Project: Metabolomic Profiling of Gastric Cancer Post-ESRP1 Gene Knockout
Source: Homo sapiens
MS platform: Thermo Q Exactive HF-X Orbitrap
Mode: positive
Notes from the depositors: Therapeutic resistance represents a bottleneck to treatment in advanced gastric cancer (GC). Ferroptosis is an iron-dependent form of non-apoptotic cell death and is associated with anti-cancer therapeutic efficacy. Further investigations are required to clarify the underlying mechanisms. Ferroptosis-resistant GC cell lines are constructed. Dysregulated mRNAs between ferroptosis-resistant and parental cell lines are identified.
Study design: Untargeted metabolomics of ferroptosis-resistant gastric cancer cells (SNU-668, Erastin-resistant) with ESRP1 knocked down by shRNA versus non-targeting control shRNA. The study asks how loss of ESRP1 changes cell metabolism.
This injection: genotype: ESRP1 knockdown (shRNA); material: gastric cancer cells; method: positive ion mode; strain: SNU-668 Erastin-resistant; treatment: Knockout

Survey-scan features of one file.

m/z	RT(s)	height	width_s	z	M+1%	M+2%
104.053	35	8.7e6	4	-	-	-
114.073	35	7.9e6	23	-	-	-
123.044	35	7.2e6	4	-	-	-
346.047	35	6.4e6	3	-	-	-
82.066	35	6.3e6	4	-	-	-
269.087	35	5.2e6	3	-	-	-
198.037	35	4.2e6	5	-	-	-
295.066	35	3.9e6	3	-	-	-
267.058	35	3.6e6	7	-	-	-
138.043	35	3.6e6	4	-	-	-
147.044	35	2.9e6	4	-	-	-
254.124	35	2.3e6	4	-	-	-
135.027	35	2.2e6	3	-	-	-
427.108	35	2.0e6	2	-	-	-
151.058	35	1.6e6	3	-	-	-
360.032	35	1.5e6	5	-	-	-
387.017	35	9.6e5	2	-	-	-
204.086	35	9.2e5	8	-	-	-
443.081	35	9.1e5	5	-	-	-
113.060	35	9.0e5	25	-	-	-
235.993	35	8.9e5	5	-	-	-
158.117	35	8.8e5	3	-	-	-
71.050	35	8.5e5	8	-	-	-
192.032	35	7.8e5	4	-	-	-
102.092	36	5.3e6	5	-	-	-
148.043	36	3.2e6	4	-	-	-
105.073	36	2.6e6	8	-	-	-
252.109	36	1.7e6	4	-	-	-
90.526	36	8.0e5	3	-	-	-
86.097	36	1.1e7	5	-	-	-
311.039	36	2.9e6	4	-	-	-
668.025	36	1.1e6	6	-	-	-
652.051	36	9.9e5	7	-	-	-
142.035	37	1.9e6	5	-	-	-
161.066	37	1.0e6	5	-	-	-
214.011	37	1.0e6	5	-	-	-
128.019	38	4.9e6	8	-	-	-
121.065	38	4.3e6	5	-	-	-
75.081	38	1.4e6	8	-	-	-
203.223	38	6.4e6	4	1	9	-
112.112	38	1.0e6	4	-	-	-
101.009	38	9.5e5	5	-	-	-
119.019	39	1.5e6	6	-	-	-
105.003	39	3.7e6	3	-	-	-
73.047	40	5.1e6	22	-	-	-
86.993	40	2.5e6	8	-	-	-
221.050	40	2.1e6	10	-	-	-
157.011	40	1.6e6	3	-	-	-
426.990	40	9.0e5	12	-	-	-
113.021	40	8.6e5	8	-	-	-
88.076	40	6.3e6	9	1	5	-
105.003	40	4.5e6	2	1	13	-
174.992	40	2.8e6	9	-	-	-
347.024	40	2.6e6	4	-	-	-
179.022	40	2.0e6	10	-	-	-
189.097	40	2.0e6	9	-	-	-
362.998	40	1.2e6	5	-	-	-
145.034	40	1.0e6	9	-	-	-
121.065	41	5.7e6	5	-	-	-
147.050	41	3.8e6	8	1	16	-
161.011	41	2.3e6	9	-	-	-
254.124	41	1.9e6	5	-	-	-
178.025	41	1.8e6	9	-	-	-
325.042	41	1.1e6	5	-	-	-
193.002	41	1.1e6	7	-	-	-
113.009	41	9.4e5	9	-	-	-
132.077	41	1.1e7	5	-	-	-
219.071	41	4.0e6	10	1	14	-
249.045	41	3.5e6	9	-	-	-
228.995	41	3.0e6	10	-	-	-
101.060	41	1.2e6	51	-	-	-
103.112	42	9.5e6	8	1	8	-
91.058	42	8.3e6	20	-	-	-
210.985	42	1.9e6	13	-	-	-
223.063	42	1.9e6	16	-	-	-
630.069	42	8.7e5	13	-	-	-
271.042	42	8.3e5	11	-	-	-
129.127	42	1.1e6	126	-	-	-
136.076	43	5.9e6	5	-	-	-
73.065	43	3.5e6	20	-	-	-
156.975	43	9.5e5	10	-	-	-
103.112	43	8.3e6	14	-	-	-
205.028	43	9.2e5	9	-	-	-
405.008	43	8.1e5	9	-	-	-
88.076	44	6.7e6	2	-	-	-
79.076	44	2.2e6	15	-	-	-
131.019	44	2.1e6	10	-	-	-
160.014	44	1.9e6	9	-	-	-
175.045	44	7.9e5	7	-	-	-
178.053	44	2.7e6	3	-	-	-
112.051	44	2.3e6	5	-	-	-
136.062	44	2.2e6	4	-	-	-
111.117	44	2.1e6	36	-	-	-
324.058	44	1.7e6	8	-	-	-
304.161	44	9.2e5	2	-	-	-
208.616	44	7.8e5	3	-	-	-
348.070	45	1.0e7	3	1	12	-
370.051	45	1.4e6	3	-	-	-
233.982	45	9.0e5	8	-	-	-
158.045	45	9.0e5	3	-	-	-
230.113	45	8.4e5	3	-	-	-
198.037	45	4.6e6	4	-	-	-
386.046	45	3.6e6	3	-	-	-
402.020	45	1.8e6	4	-	-	-
203.040	45	1.3e6	8	-	-	-
84.067	45	9.8e5	4	-	-	-
104.053	46	1.2e7	5	1	5	-
346.046	46	6.8e6	5	1	9	11
286.096	46	3.9e6	4	1	12	-
200.040	46	3.9e6	12	1	12	23
148.042	46	3.4e6	6	-	-	-
172.040	46	3.1e6	9	-	-	-
176.055	46	2.8e6	4	-	-	-
428.036	46	1.8e6	14	-	-	-
151.058	46	1.7e6	5	-	-	-
214.011	46	1.4e6	5	-	-	-
124.039	46	1.1e6	11	-	-	-
235.993	46	8.7e5	5	-	-	-
87.027	46	2.1e6	5	-	-	-
179.048	46	1.8e6	5	-	-	-
352.054	46	1.4e6	5	-	-	-
233.059	46	1.1e6	4	-	-	-
115.029	46	7.7e5	7	-	-	-
330.072	47	1.1e7	5	1	10	5
368.028	47	1.5e6	5	-	-	-
154.035	47	9.2e5	4	-	-	-
119.086	47	3.7e6	21	-	-	-
116.071	47	1.1e7	5	-	-	-
123.050	47	1.1e6	5	-	-	-
84.078	47	8.7e5	5	-	-	-
124.059	48	1.0e7	8	-	-	-
132.096	48	1.3e6	7	-	-	-
96.045	48	1.2e6	8	-	-	-
102.092	48	6.8e6	8	1	9	-
136.076	49	9.2e6	7	-	-	-
82.538	49	3.7e6	4	-	-	-
124.052	50	1.1e6	8	-	-	-
664.116	51	7.8e6	6	1	26	7
332.561	51	5.9e6	5	2	21	-
88.076	51	5.6e6	10	-	-	-
137.075	51	2.4e6	6	-	-	-
137.015	51	2.1e6	11	-	-	-
686.097	51	1.7e6	6	-	-	-
542.067	51	1.0e6	6	-	-	-
256.263	51	9.2e5	18	-	-	-
175.998	51	9.1e5	11	-	-	-
82.066	52	1.1e7	11	-	-	-
123.040	52	1.0e6	33	-	-	-
182.104	52	1.0e6	8	-	-	-
246.144	52	1.9e6	6	-	-	-
259.093	52	1.8e6	7	-	-	-
223.031	53	8.9e5	8	-	-	-
295.066	53	1.2e7	9	1	11	-
138.043	53	8.1e6	8	1	6	-
273.084	53	6.6e6	5	1	12	-
311.039	53	5.3e6	10	1	13	-
110.035	53	2.2e6	9	-	-	-
119.035	53	2.0e6	9	-	-	-
181.009	53	1.8e6	9	-	-	-
282.119	53	1.4e6	4	-	-	-
256.991	53	8.5e5	5	-	-	-
268.140	54	5.2e6	13	1	14	-
318.119	54	2.9e6	7	1	13	-
205.020	54	1.6e6	10	-	-	-
132.096	54	1.9e6	9	-	-	-
196.983	54	1.5e6	8	-	-	-
88.112	54	1.1e6	14	-	-	-
83.536	55	1.1e6	21	-	-	-
248.149	55	8.8e5	6	-	-	-
82.538	55	7.1e6	4	-	-	-
83.061	55	1.9e6	31	-	-	-
87.100	55	5.3e6	9	-	-	-
91.055	55	4.7e6	16	-	-	-
95.049	55	3.1e6	13	-	-	-
73.532	55	1.3e6	17	-	-	-
82.066	56	1.1e7	7	-	-	-
132.129	57	2.5e6	4	-	-	-
241.154	57	1.2e6	19	-	-	-
225.131	57	8.3e5	25	-	-	-
137.079	57	2.0e6	7	-	-	-
133.099	58	1.6e6	7	-	-	-
132.074	58	3.0e6	4	-	-	-
219.134	58	1.9e6	8	-	-	-
242.018	58	7.8e5	12	-	-	-
112.896	59	1.2e6	9	-	-	-
132.090	59	9.6e5	7	-	-	-
90.055	60	5.4e6	24	-	-	-
94.045	60	2.6e6	17	-	-	-
213.123	60	2.3e6	14	1	13	-
152.057	60	1.5e6	6	-	-	-
83.038	60	1.0e6	9	-	-	-
91.055	60	7.4e6	6	-	-	-
85.085	60	6.0e6	4	-	-	-
119.049	60	6.0e6	8	-	-	-
95.049	60	5.0e6	4	-	-	-
132.096	61	4.4e6	3	-	-	-
280.091	61	1.3e6	17	-	-	-
182.071	61	9.1e5	4	-	-	-
267.058	61	6.9e6	9	-	-	-
269.160	61	1.1e6	9	-	-	-
